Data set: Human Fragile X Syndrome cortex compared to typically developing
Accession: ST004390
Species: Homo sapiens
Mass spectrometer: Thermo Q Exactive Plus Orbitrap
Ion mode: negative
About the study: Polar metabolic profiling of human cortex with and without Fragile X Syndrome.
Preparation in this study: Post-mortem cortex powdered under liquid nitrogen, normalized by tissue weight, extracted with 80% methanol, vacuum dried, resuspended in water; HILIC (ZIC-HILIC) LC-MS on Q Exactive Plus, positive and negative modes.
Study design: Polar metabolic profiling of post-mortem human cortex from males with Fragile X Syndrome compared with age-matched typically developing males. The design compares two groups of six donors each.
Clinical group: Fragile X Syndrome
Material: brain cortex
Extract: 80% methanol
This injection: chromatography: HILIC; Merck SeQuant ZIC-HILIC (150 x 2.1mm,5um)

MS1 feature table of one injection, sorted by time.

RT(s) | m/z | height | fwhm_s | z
387 | 117.055 | 3.3e4 | 77 | -
388 | 121.028 | 2.7e5 | 23 | -
388 | 165.076 | 1.5e5 | 19 | -
388 | 258.182 | 3.6e4 | 23 | -
388 | 785.154 | 3.2e4 | 25 | -
391 | 784.152 | 8.8e4 | 33 | -
391 | 151.045 | 7.0e4 | 4 | -
391 | 143.045 | 4.9e4 | 19 | -
391 | 366.050 | 4.5e4 | 21 | -
391 | 417.078 | 3.4e4 | 14 | -
392 | 153.029 | 2.0e5 | 27 | -
392 | 213.000 | 1.3e5 | 23 | -
392 | 151.006 | 8.7e4 | 10 | -
392 | 130.050 | 4.3e4 | 6 | -
392 | 228.974 | 3.4e4 | 23 | -
392 | 208.985 | 3.1e4 | 13 | -
394 | 151.018 | 3.2e5 | 16 | -
394 | 117.074 | 2.8e5 | 20 | -
394 | 151.038 | 6.8e4 | 17 | -
394 | 233.078 | 5.9e4 | 16 | -
394 | 208.934 | 4.1e4 | 13 | -
394 | 116.075 | 3.9e4 | 7 | -
395 | 173.056 | 1.7e5 | 19 | -
395 | 151.016 | 1.2e5 | 19 | -
395 | 326.046 | 8.2e4 | 17 | 1
395 | 151.045 | 7.5e4 | 7 | -
395 | 151.035 | 6.8e4 | 14 | -
395 | 151.014 | 6.5e4 | 7 | -
395 | 121.050 | 5.0e4 | 9 | -
395 | 187.061 | 3.8e4 | 17 | -
395 | 369.005 | 3.5e4 | 14 | -
395 | 112.039 | 3.4e4 | 12 | -
395 | 155.107 | 3.3e4 | 118 | -
397 | 308.099 | 7.7e4 | 16 | -
397 | 344.067 | 7.0e4 | 16 | -
397 | 230.998 | 4.6e4 | 18 | -
397 | 290.075 | 3.6e4 | 10 | -
398 | 115.075 | 2.4e5 | 39 | -
398 | 215.103 | 1.3e5 | 26 | -
398 | 347.024 | 1.1e5 | 14 | -
398 | 232.082 | 9.0e4 | 19 | -
398 | 341.016 | 7.0e4 | 16 | -
398 | 191.005 | 6.0e4 | 19 | -
398 | 463.203 | 5.9e4 | 20 | 1
398 | 188.981 | 5.2e4 | 25 | -
398 | 362.114 | 4.5e4 | 20 | 1
400 | 148.051 | 1.1e5 | 7 | -
400 | 105.045 | 8.4e4 | 7 | -
400 | 133.015 | 4.8e4 | 26 | -
400 | 175.115 | 4.5e4 | 124 | -
400 | 417.182 | 3.8e4 | 22 | -
400 | 137.035 | 3.6e4 | 7 | -
400 | 154.061 | 3.3e4 | 10 | -
400 | 199.133 | 3.2e4 | 7 | -
400 | 252.993 | 3.1e4 | 20 | -
401 | 279.099 | 9.1e4 | 26 | 1
401 | 134.035 | 9.0e4 | 7 | -
401 | 78.958 | 8.3e4 | 23 | -
401 | 294.994 | 7.0e4 | 23 | -
401 | 81.044 | 5.8e4 | 22 | -
401 | 345.023 | 5.7e4 | 14 | -
401 | 327.012 | 5.6e4 | 14 | 1
401 | 133.051 | 5.5e4 | 7 | -
401 | 147.067 | 5.0e4 | 7 | -
401 | 93.008 | 4.3e4 | 20 | -
401 | 113.034 | 3.6e4 | 43 | -
401 | 125.035 | 3.3e4 | 7 | -
401 | 201.077 | 3.2e4 | 7 | -
403 | 145.051 | 2.2e5 | 9 | -
403 | 83.024 | 2.2e5 | 9 | -
403 | 121.051 | 9.9e4 | 7 | -
403 | 136.051 | 8.6e4 | 7 | -
403 | 151.043 | 7.4e4 | 13 | -
403 | 124.051 | 7.1e4 | 7 | -
403 | 162.066 | 6.2e4 | 7 | -
403 | 107.043 | 6.1e4 | 7 | -
403 | 118.040 | 5.9e4 | 7 | -
403 | 477.218 | 5.9e4 | 20 | 1
403 | 172.062 | 4.6e4 | 9 | -
403 | 372.971 | 4.3e4 | 25 | -
403 | 99.019 | 4.1e4 | 6 | -
403 | 86.023 | 3.8e4 | 29 | -
403 | 261.088 | 3.4e4 | 25 | -
404 | 151.019 | 2.5e5 | 10 | -
404 | 151.020 | 2.3e5 | 10 | -
404 | 305.029 | 9.7e4 | 13 | 1
404 | 225.099 | 7.7e4 | 30 | -
404 | 153.998 | 6.9e4 | 19 | -
404 | 116.927 | 5.9e4 | 82 | -
404 | 478.082 | 4.2e4 | 13 | -
404 | 130.022 | 4.0e4 | 45 | -
404 | 389.158 | 3.2e4 | 25 | 1
405 | 456.100 | 1.5e5 | 14 | 1
405 | 303.060 | 7.4e4 | 17 | -
405 | 151.006 | 5.1e4 | 10 | -
405 | 151.037 | 5.1e4 | 10 | -
405 | 194.905 | 4.8e4 | 55 | -
405 | 189.131 | 4.6e4 | 114 | -
405 | 284.090 | 3.5e4 | 16 | -
406 | 434.118 | 5.3e4 | 14 | 1
407 | 917.481 | 3.9e4 | 16 | 2
407 | 587.159 | 3.4e4 | 14 | -
407 | 436.088 | 3.4e4 | 14 | -
407 | 192.022 | 3.2e4 | 20 | -
408 | 219.098 | 2.2e5 | 33 | -
408 | 227.103 | 1.3e5 | 25 | 1
408 | 214.021 | 4.6e4 | 26 | -
410 | 105.018 | 2.2e5 | 7 | -
410 | 304.067 | 1.2e5 | 16 | 1
410 | 565.177 | 8.0e4 | 13 | -
410 | 196.074 | 5.7e4 | 16 | -
410 | 89.014 | 4.3e4 | 6 | -
410 | 151.039 | 4.2e4 | 6 | -
410 | 123.901 | 4.0e4 | 64 | -
410 | 208.985 | 3.2e4 | 10 | -
411 | 187.108 | 8.0e4 | 19 | -
411 | 283.080 | 5.0e4 | 25 | -
411 | 110.975 | 4.5e4 | 42 | -
411 | 103.998 | 3.2e4 | 26 | -
411 | 354.083 | 7.2e4 | 16 | -
413 | 121.028 | 2.9e5 | 17 | -
413 | 215.032 | 1.4e5 | 16 | -
413 | 180.059 | 1.0e5 | 9 | -
413 | 150.041 | 8.8e4 | 20 | -
413 | 283.030 | 3.6e4 | 13 | -
413 | 378.105 | 3.4e4 | 14 | -
414 | 101.023 | 1.8e5 | 58 | -
414 | 186.076 | 1.8e5 | 20 | -
414 | 146.024 | 9.2e4 | 191 | -
414 | 485.141 | 8.8e4 | 13 | 1
414 | 138.022 | 7.1e4 | 14 | -
414 | 189.076 | 5.5e4 | 27 | -
414 | 152.001 | 4.5e4 | 17 | -
414 | 242.103 | 3.4e4 | 42 | -
414 | 169.080 | 3.1e4 | 10 | -
416 | 285.073 | 2.2e5 | 25 | 1
416 | 245.114 | 2.1e5 | 32 | -
416 | 170.996 | 2.0e5 | 78 | -
416 | 442.139 | 4.2e4 | 11 | -
416 | 124.039 | 3.3e4 | 51 | -
416 | 259.130 | 1.2e5 | 25 | -
416 | 342.043 | 3.5e4 | 11 | -
417 | 168.077 | 3.4e5 | 16 | -
417 | 142.998 | 3.0e5 | 23 | 1
417 | 145.061 | 2.0e5 | 20 | -
417 | 232.924 | 1.4e5 | 19 | -
417 | 255.110 | 9.3e4 | 33 | -
417 | 205.090 | 7.9e4 | 17 | -
417 | 107.049 | 7.1e4 | 59 | -
417 | 150.022 | 6.8e4 | 13 | -
417 | 140.071 | 6.7e4 | 127 | -
417 | 300.040 | 6.1e4 | 30 | -
417 | 217.119 | 5.4e4 | 14 | -
417 | 139.006 | 4.2e4 | 19 | -
417 | 208.934 | 4.1e4 | 22 | -
417 | 317.099 | 3.9e4 | 13 | -
418 | 228.099 | 1.6e5 | 18 | -
418 | 163.039 | 1.5e5 | 16 | -
418 | 242.041 | 7.9e4 | 22 | -
418 | 119.049 | 7.4e4 | 16 | -
418 | 276.120 | 5.3e4 | 18 | -
418 | 421.079 | 4.5e4 | 13 | -
418 | 201.124 | 3.5e4 | 26 | -
418 | 212.059 | 3.1e4 | 9 | -
419 | 406.903 | 4.0e4 | 33 | 1
420 | 222.044 | 1.3e5 | 18 | 1
420 | 351.074 | 1.2e5 | 17 | -
420 | 446.098 | 1.1e5 | 17 | 1
420 | 208.992 | 7.0e4 | 16 | -
420 | 237.024 | 5.4e4 | 17 | -
420 | 286.970 | 5.2e4 | 13 | -
420 | 220.046 | 4.7e4 | 16 | -
420 | 308.104 | 3.9e4 | 12 | -
420 | 135.944 | 3.7e4 | 40 | -
420 | 309.100 | 1.4e5 | 13 | -
420 | 391.155 | 1.2e5 | 16 | 1
420 | 332.146 | 3.6e4 | 25 | -
421 | 101.023 | 3.1e5 | 7 | -
421 | 216.099 | 2.2e5 | 16 | -
421 | 401.157 | 2.1e5 | 13 | 1
421 | 264.077 | 1.3e5 | 11 | 1
421 | 339.110 | 1.2e5 | 14 | -
421 | 399.097 | 1.2e5 | 12 | 1
421 | 332.016 | 1.0e5 | 15 | -
421 | 131.034 | 9.2e4 | 23 | -
421 | 89.020 | 9.1e4 | 10 | -
421 | 211.083 | 7.0e4 | 17 | -
421 | 218.022 | 6.8e4 | 20 | -
421 | 133.050 | 6.2e4 | 17 | -
421 | 176.075 | 4.7e4 | 22 | -
421 | 84.044 | 3.8e4 | 20 | -
421 | 372.094 | 3.5e4 | 10 | -
421 | 277.087 | 3.4e4 | 18 | -
422 | 405.105 | 1.0e5 | 13 | -
422 | 586.172 | 4.4e4 | 16 | 1
422 | 350.078 | 3.7e4 | 16 | -
423 | 310.119 | 2.7e5 | 11 | -
423 | 332.135 | 2.2e5 | 12 | 1
423 | 255.035 | 2.1e5 | 17 | -
423 | 256.059 | 1.0e5 | 26 | -
423 | 187.037 | 8.0e4 | 16 | -
423 | 341.172 | 6.7e4 | 13 | 1
423 | 410.990 | 5.8e4 | 14 | 1
423 | 132.066 | 4.0e4 | 14 | -
423 | 543.169 | 3.6e4 | 14 | -
423 | 258.110 | 3.4e4 | 20 | -
423 | 251.115 | 3.2e4 | 13 | -
423 | 156.066 | 3.1e4 | 10 | -
423 | 486.125 | 4.6e4 | 10 | 1
423 | 364.119 | 3.8e4 | 16 | -
424 | 173.042 | 1.2e5 | 19 | -
424 | 131.045 | 8.7e4 | 20 | -
424 | 173.957 | 7.7e4 | 40 | -
424 | 121.051 | 5.7e4 | 6 | -
424 | 130.040 | 5.3e4 | 13 | -
424 | 159.077 | 4.9e4 | 13 | -
424 | 254.039 | 4.8e4 | 18 | -
424 | 237.088 | 4.7e4 | 15 | -
424 | 203.051 | 4.3e4 | 19 | -
424 | 219.013 | 3.7e4 | 13 | -
424 | 335.009 | 3.3e4 | 16 | -
424 | 246.110 | 1.4e5 | 23 | -
426 | 369.099 | 2.4e5 | 16 | 1
426 | 193.017 | 1.1e5 | 19 | -
426 | 177.057 | 7.5e4 | 17 | -
426 | 202.083 | 6.3e4 | 20 | -
426 | 177.040 | 5.5e4 | 20 | -
426 | 334.012 | 4.8e4 | 16 | -
426 | 133.991 | 4.2e4 | 92 | -
426 | 155.946 | 4.0e4 | 39 | -
426 | 88.003 | 3.8e4 | 20 | -
426 | 249.079 | 3.5e4 | 16 | -
426 | 146.081 | 3.5e4 | 17 | -
426 | 392.979 | 3.4e4 | 16 | -
426 | 443.122 | 6.7e4 | 11 | 1
427 | 205.082 | 3.4e5 | 22 | 1
427 | 154.946 | 3.4e5 | 56 | -
427 | 101.023 | 3.3e5 | 6 | -
427 | 264.055 | 9.3e4 | 16 | 1
427 | 119.034 | 6.3e4 | 22 | -
427 | 282.121 | 4.9e4 | 20 | -
427 | 369.121 | 4.9e4 | 13 | -
427 | 191.040 | 4.8e4 | 17 | -
427 | 189.040 | 3.8e4 | 19 | -
427 | 161.056 | 3.6e4 | 19 | -
427 | 931.496 | 3.4e4 | 20 | -
427 | 213.143 | 3.2e4 | 26 | -
429 | 190.071 | 1.1e5 | 20 | -
429 | 174.954 | 4.1e4 | 45 | -
429 | 220.065 | 4.0e4 | 14 | -
429 | 122.032 | 3.1e4 | 13 | -
430 | 171.077 | 3.0e5 | 26 | -
430 | 294.088 | 2.2e5 | 14 | -
430 | 145.051 | 1.3e5 | 4 | -
430 | 118.040 | 4.7e4 | 4 | -
430 | 148.051 | 4.6e4 | 4 | -
430 | 305.051 | 4.3e4 | 17 | -
430 | 258.056 | 4.2e4 | 25 | -
430 | 82.040 | 4.0e4 | 38 | -
430 | 121.051 | 3.8e4 | 6 | -
430 | 110.035 | 3.6e4 | 25 | -
430 | 118.050 | 3.5e4 | 29 | -
431 | 134.046 | 1.1e5 | 38 | -
431 | 242.115 | 8.0e4 | 24 | -
431 | 77.968 | 7.9e4 | 171 | -
431 | 405.096 | 7.8e4 | 13 | -
431 | 204.033 | 5.8e4 | 22 | -
431 | 114.018 | 3.8e4 | 19 | -
433 | 241.094 | 1.6e5 | 24 | 1
433 | 132.029 | 1.2e5 | 22 | -
433 | 135.025 | 7.3e4 | 6 | -
433 | 156.943 | 3.2e4 | 48 | -
433 | 172.080 | 3.1e4 | 17 | -
434 | 75.007 | 2.9e5 | 10 | -
434 | 173.092 | 8.1e4 | 19 | -
434 | 222.098 | 5.8e4 | 19 | -
434 | 166.065 | 3.5e4 | 58 | -
435 | 686.101 | 4.0e4 | 23 | -
436 | 121.028 | 2.9e5 | 7 | -
436 | 95.979 | 1.5e5 | 97 | -
436 | 135.023 | 8.3e4 | 16 | -
436 | 356.120 | 1.4e5 | 14 | -
437 | 164.038 | 3.9e4 | 17 | -
437 | 116.958 | 3.5e4 | 25 | -
437 | 213.143 | 3.2e4 | 45 | -
439 | 367.126 | 1.1e5 | 26 | -
440 | 293.049 | 1.2e5 | 12 | -
440 | 278.057 | 9.8e4 | 13 | -
440 | 308.995 | 6.0e4 | 16 | -
440 | 258.921 | 5.8e4 | 39 | -
440 | 386.973 | 5.3e4 | 16 | -
440 | 194.939 | 4.4e4 | 35 | -
440 | 336.899 | 3.5e4 | 91 | 1
440 | 316.981 | 2.3e5 | 19 | -
440 | 394.958 | 4.4e4 | 16 | 1
442 | 117.018 | 2.3e5 | 28 | -
442 | 315.985 | 6.9e4 | 16 | -
442 | 157.011 | 4.3e4 | 16 | -
442 | 194.996 | 4.0e4 | 19 | -
442 | 188.545 | 3.7e4 | 17 | -
442 | 140.964 | 3.6e4 | 30 | -
442 | 238.007 | 1.3e5 | 19 | -
442 | 573.084 | 4.9e4 | 21 | -
442 | 244.167 | 3.7e4 | 19 | -
443 | 327.057 | 2.2e5 | 19 | 1
443 | 96.968 | 5.8e4 | 19 | -
443 | 293.069 | 5.6e4 | 18 | -
443 | 333.995 | 4.7e4 | 19 | -
444 | 129.018 | 2.9e5 | 6 | -
444 | 107.035 | 2.4e5 | 9 | -
444 | 132.056 | 1.7e5 | 12 | -
444 | 334.992 | 1.6e5 | 17 | -
444 | 135.024 | 1.3e5 | 9 | -
444 | 148.051 | 5.8e4 | 6 | -
444 | 186.078 | 5.5e4 | 6 | -
444 | 130.040 | 5.3e4 | 6 | -
444 | 157.051 | 5.0e4 | 6 | -
444 | 121.051 | 4.9e4 | 10 | -
444 | 92.024 | 4.8e4 | 10 | -
444 | 105.045 | 4.4e4 | 6 | -
444 | 331.555 | 4.3e4 | 17 | -
444 | 134.035 | 4.0e4 | 10 | -
444 | 150.066 | 3.5e4 | 15 | -
444 | 103.058 | 3.4e4 | 20 | -
444 | 122.966 | 3.4e4 | 39 | -
446 | 128.034 | 2.8e5 | 6 | -
446 | 322.083 | 1.4e5 | 12 | -
446 | 135.036 | 5.4e4 | 17 | -
446 | 245.060 | 3.5e4 | 19 | -
447 | 572.081 | 2.5e5 | 22 | -
447 | 267.025 | 2.2e5 | 16 | -
447 | 346.056 | 1.5e5 | 18 | 1
447 | 303.058 | 1.4e5 | 12 | 1
447 | 287.052 | 7.3e4 | 19 | -
447 | 245.026 | 3.7e4 | 12 | -
449 | 158.045 | 1.9e5 | 15 | -
449 | 289.007 | 6.7e4 | 16 | -
449 | 361.007 | 4.9e4 | 15 | -
449 | 267.013 | 4.5e4 | 17 | -
449 | 426.994 | 3.9e4 | 15 | 1
449 | 133.991 | 3.3e4 | 17 | -
449 | 931.997 | 3.1e4 | 17 | -
450 | 413.072 | 3.2e5 | 10 | 1
450 | 152.995 | 2.4e5 | 16 | -
450 | 189.003 | 9.0e4 | 20 | -
450 | 201.088 | 8.0e4 | 33 | -
450 | 491.094 | 5.2e4 | 9 | -
450 | 228.062 | 4.0e4 | 12 | -
450 | 166.012 | 3.5e4 | 16 | -
450 | 349.017 | 3.1e4 | 15 | -
451 | 513.076 | 5.1e4 | 11 | 1
451 | 496.986 | 3.7e4 | 13 | 1
451 | 359.048 | 3.2e4 | 14 | -
452 | 121.028 | 2.7e5 | 6 | -
452 | 211.001 | 1.4e5 | 15 | -
452 | 78.958 | 9.2e4 | 7 | -
452 | 168.018 | 7.2e4 | 16 | -
452 | 435.054 | 3.9e4 | 12 | -
452 | 133.013 | 3.7e4 | 17 | -
452 | 283.030 | 4.0e4 | 20 | -
453 | 96.976 | 1.1e5 | 144 | -
453 | 268.105 | 4.2e4 | 23 | -
455 | 191.055 | 3.0e5 | 15 | 1
455 | 128.034 | 2.4e5 | 9 | -
455 | 110.975 | 4.5e4 | 23 | -
455 | 145.050 | 3.9e4 | 13 | -
455 | 444.082 | 3.4e4 | 12 | -
455 | 103.998 | 3.4e4 | 39 | -
455 | 320.092 | 2.9e5 | 19 | 1
455 | 307.067 | 8.0e4 | 12 | -
456 | 120.011 | 1.7e5 | 16 | -
456 | 71.012 | 1.3e5 | 19 | -
456 | 84.044 | 5.7e4 | 19 | -
456 | 163.024 | 4.9e4 | 12 | -
456 | 199.001 | 3.8e4 | 19 | -
456 | 369.121 | 1.4e5 | 14 | 1
456 | 353.090 | 7.6e4 | 31 | 1
456 | 253.093 | 3.9e4 | 20 | -
458 | 252.055 | 2.9e5 | 13 | 1
458 | 74.992 | 1.2e5 | 101 | -
458 | 90.970 | 7.9e4 | 79 | -
458 | 368.125 | 3.7e4 | 13 | -
458 | 296.952 | 3.5e4 | 17 | -
458 | 324.099 | 1.4e5 | 15 | -
459 | 203.053 | 2.1e5 | 13 | -
459 | 87.007 | 2.1e5 | 39 | -
459 | 232.094 | 9.8e4 | 36 | 1
459 | 78.966 | 5.0e4 | 148 | -
459 | 362.027 | 4.9e4 | 19 | -
459 | 223.028 | 4.3e4 | 17 | -
459 | 190.071 | 4.1e4 | 15 | -
459 | 181.062 | 3.1e4 | 7 | -
459 | 243.046 | 5.3e4 | 10 | -
460 | 128.034 | 2.8e5 | 7 | -
460 | 363.023 | 1.9e5 | 21 | -
460 | 239.115 | 1.5e5 | 12 | 1
460 | 215.032 | 9.6e4 | 30 | -
460 | 78.958 | 8.9e4 | 9 | -
460 | 302.092 | 4.5e4 | 9 | -
460 | 441.001 | 3.6e4 | 19 | -
